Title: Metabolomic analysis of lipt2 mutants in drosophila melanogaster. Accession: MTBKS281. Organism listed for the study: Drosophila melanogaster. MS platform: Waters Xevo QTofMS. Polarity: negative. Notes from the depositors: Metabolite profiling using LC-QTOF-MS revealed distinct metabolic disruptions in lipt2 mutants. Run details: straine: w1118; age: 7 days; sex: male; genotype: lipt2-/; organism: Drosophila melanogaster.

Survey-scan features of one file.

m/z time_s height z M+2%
100.934 771 1.1e1 - -
101.023 771 9.1e0 - -
89.026 772 2.3e1 - -
104.954 772 7.1e0 - -
144.975 773 1.8e1 - -
73.031 773 4.1e0 - -
117.016 773 3.0e0 - -
102.957 774 1.8e1 - -
74.943 774 1.3e1 - -
94.928 774 1.0e1 - -
100.931 774 8.1e0 - -
159.103 775 2.2e1 - -
272.138 775 1.4e1 - -
80.973 775 3.0e0 - -
227.128 776 1.8e1 - -
189.108 776 9.6e0 - -
87.047 776 1.1e1 - -
112.898 776 6.1e0 - -
99.041 776 5.1e0 - -
142.394 776 4.1e0 - -
294.152 777 6.1e0 - -
217.048 778 2.4e1 - -
143.975 778 7.1e0 - -
175.095 778 7.1e0 - -
91.004 778 5.1e0 - -
155.072 778 1.8e1 - -
111.085 778 4.8e0 - -
226.141 779 1.0e1 - -
135.043 779 1.0e1 - -
121.030 780 4.1e0 - -
182.119 780 3.0e0 - -
159.108 780 7.1e0 - -
322.957 780 6.1e0 - -
215.129 780 6.1e0 - -
132.945 781 2.5e1 - -
110.899 781 2.4e1 - -
142.019 781 2.2e1 - -
169.050 781 1.2e1 - -
226.136 781 7.6e0 - -
115.043 782 4.7e0 - -
128.004 783 8.1e0 - -
130.946 783 1.8e1 - -
271.036 783 1.6e1 - -
94.924 783 8.1e0 - -
170.087 783 6.1e0 - -
80.974 783 3.0e0 - -
200.094 784 2.1e1 - -
101.934 784 3.3e0 - -
100.935 785 1.2e1 - -
143.070 785 7.1e0 - -
154.087 785 5.1e0 - -
217.047 785 2.3e1 - -
202.094 785 1.8e1 - -
242.137 785 6.1e0 - -
320.988 785 4.1e0 - -
267.086 785 2.0e0 - -
336.969 786 7.1e0 - -
157.082 787 9.1e0 - -
87.010 787 9.1e0 - -
273.035 787 3.0e0 - -
196.132 787 2.5e1 - -
156.106 787 1.1e1 - -
120.928 787 1.0e1 - -
132.947 788 2.7e1 - -
240.126 788 2.4e1 - -
172.098 788 5.6e0 - -
158.272 788 4.1e0 - -
89.025 789 2.3e1 - -
100.932 789 1.3e1 - -
105.025 789 5.1e0 - -
134.945 790 1.0e1 - -
60.022 790 9.0e0 - -
191.091 790 6.1e0 - -
161.082 790 5.8e0 - -
182.988 790 5.1e0 - -
143.980 790 4.1e0 - -
296.943 790 3.0e0 - -
228.122 791 2.3e1 - -
129.015 791 5.1e0 - -
115.077 792 2.8e1 - -
142.020 792 2.1e1 - -
155.068 792 2.0e1 - -
312.911 792 6.1e0 - -
254.966 792 5.1e0 - -
144.978 793 1.8e1 - -
91.008 793 5.1e0 - -
116.975 794 2.1e1 - -
60.017 794 7.1e0 - -
92.925 794 1.3e1 - -
143.028 794 9.3e0 - -
172.099 794 4.1e0 - -
85.034 794 3.0e0 - -
117.021 795 6.1e0 - -
168.102 795 3.0e0 - -
182.990 796 9.1e0 - -
80.974 796 4.1e0 - -
210.960 796 3.0e0 - -
172.995 796 2.0e0 - -
87.045 797 1.3e1 - -
223.021 797 9.1e0 - -
60.020 797 9.1e0 - -
578.754 797 4.1e0 - -
96.966 797 6.1e0 - -
224.133 799 1.1e1 - -
235.057 799 5.5e0 - -
200.093 800 1.5e1 - -
94.928 800 8.1e0 - -
135.046 800 7.7e0 - -
104.951 800 7.1e0 - -
224.981 800 4.1e0 - -
181.072 801 2.9e1 - -
114.055 801 6.1e0 - -
60.015 801 7.1e0 - -
111.085 801 5.5e0 - -
129.095 801 4.3e0 - -
201.113 803 2.9e1 - -
120.928 803 1.6e1 - -
92.930 803 1.4e1 - -
134.945 803 1.2e1 - -
144.973 804 2.3e1 - -
119.089 804 1.3e1 - -
191.100 804 9.1e0 - -
96.961 804 7.1e0 - -
247.037 804 6.1e0 - -
129.975 804 3.0e0 - -
73.031 804 2.0e0 - -
185.116 805 1.1e1 - -
87.011 805 9.1e0 - -
171.103 806 1.1e1 - -
104.954 806 7.7e0 - -
280.134 806 6.1e0 - -
114.051 806 4.1e0 - -
169.048 807 8.3e0 - -
96.970 807 7.1e0 - -
197.809 807 3.0e0 - -
60.019 808 9.3e0 - -
227.082 808 1.2e1 - -
118.970 808 7.1e0 - -
181.069 809 2.6e1 - -
119.037 809 2.6e1 - -
200.098 809 1.8e1 - -
156.107 809 7.1e0 - -
331.152 809 3.0e0 - -
157.993 810 2.7e1 - -
89.023 810 2.3e1 - -
128.001 810 8.2e0 - -
182.986 810 5.7e0 - -
214.142 811 5.1e0 - -
116.974 811 2.5e1 - -
202.097 811 1.4e1 - -
74.941 811 8.1e0 - -
154.088 811 7.1e0 - -
171.101 812 2.0e1 - -
125.045 812 7.1e0 - -
174.115 812 4.1e0 - -
60.024 813 5.1e0 - -
110.899 815 1.4e1 - -
173.086 815 5.8e0 - -
159.686 815 2.0e0 - -
132.945 815 2.2e1 - -
135.043 815 7.1e0 - -
118.975 815 6.1e0 - -
112.893 815 5.1e0 - -
73.026 815 2.0e0 - -
102.961 816 1.6e1 - -
89.025 817 2.3e1 - -
238.994 817 9.1e0 - -
92.934 817 7.1e0 - -
184.067 817 7.0e0 - -
219.057 817 6.5e0 - -
336.962 817 4.1e0 - -
142.494 817 2.0e0 - -
143.983 818 9.1e0 - -
94.929 819 9.1e0 - -
130.947 820 2.8e1 - -
169.089 820 2.0e1 - -
338.929 820 4.1e0 - -
118.932 821 2.3e1 - -
110.899 821 1.4e1 - -
94.925 821 7.1e0 - -
184.059 821 7.1e0 - -
99.045 822 6.1e0 - -
105.010 822 2.0e0 - -
155.070 822 1.4e1 - -
87.010 822 1.0e1 - -
104.958 822 6.1e0 - -
144.974 823 1.6e1 - -
209.003 823 2.0e0 - -
182.068 823 2.0e0 - -
217.047 824 2.9e1 - -
163.075 824 1.1e1 - -
96.961 824 6.1e0 - -
113.992 824 2.4e0 - -
171.099 825 2.2e1 - -
202.092 825 1.2e1 - -
101.026 825 8.1e0 - -
309.257 825 3.0e0 - -
104.032 825 2.0e0 - -
179.060 826 5.1e0 - -
263.104 826 5.1e0 - -
